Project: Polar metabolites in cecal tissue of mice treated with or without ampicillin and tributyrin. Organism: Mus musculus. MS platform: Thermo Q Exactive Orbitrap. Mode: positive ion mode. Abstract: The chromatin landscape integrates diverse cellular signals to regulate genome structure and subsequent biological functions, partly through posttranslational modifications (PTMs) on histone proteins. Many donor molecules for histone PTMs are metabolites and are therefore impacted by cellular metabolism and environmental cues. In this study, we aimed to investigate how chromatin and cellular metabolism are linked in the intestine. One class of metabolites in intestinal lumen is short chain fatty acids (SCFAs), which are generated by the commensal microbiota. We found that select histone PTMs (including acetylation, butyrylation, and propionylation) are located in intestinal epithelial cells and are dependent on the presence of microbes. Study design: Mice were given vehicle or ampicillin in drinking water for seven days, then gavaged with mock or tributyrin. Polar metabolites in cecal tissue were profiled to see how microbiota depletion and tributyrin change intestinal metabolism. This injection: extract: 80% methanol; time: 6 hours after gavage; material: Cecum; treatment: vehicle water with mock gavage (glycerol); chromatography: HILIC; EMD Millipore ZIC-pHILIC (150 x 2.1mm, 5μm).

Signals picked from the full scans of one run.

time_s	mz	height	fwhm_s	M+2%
981	705.185	3.8e4	19	12
983	179.982	3.4e5	23	-
983	315.158	8.5e4	72	-
983	337.172	8.4e4	23	-
983	133.097	4.6e4	25	-
983	321.001	4.4e4	16	-
983	343.012	4.4e4	20	-
983	72.044	3.9e4	180	-
983	530.249	1.6e5	14	4
983	484.277	1.3e5	19	7
983	446.047	7.2e4	16	-
983	466.021	4.4e4	18	-
985	305.027	2.1e5	18	-
985	205.035	8.3e4	29	-
985	357.117	6.3e4	14	-
985	346.047	4.9e4	14	-
985	146.165	4.8e4	25	-
985	187.126	4.4e4	14	-
985	290.146	4.4e4	14	-
985	149.023	4.2e4	126	-
985	115.063	4.0e4	130	-
985	468.029	3.7e4	16	-
987	122.081	2.2e5	45	-
987	338.076	1.6e5	18	-
987	279.155	1.4e5	18	-
987	188.176	1.2e5	37	-
987	327.009	7.9e4	20	-
987	120.966	7.6e4	23	-
987	290.207	6.4e4	18	-
987	236.073	3.8e4	35	-
987	231.026	3.7e4	23	-
987	461.139	3.7e4	20	-
989	104.107	4.4e5	68	-
989	235.092	2.0e5	20	-
989	273.048	5.8e4	16	-
991	209.069	9.0e4	21	-
991	257.074	3.9e4	14	-
993	185.990	1.3e5	23	-
993	201.964	1.1e5	23	-
993	217.082	8.3e4	18	-
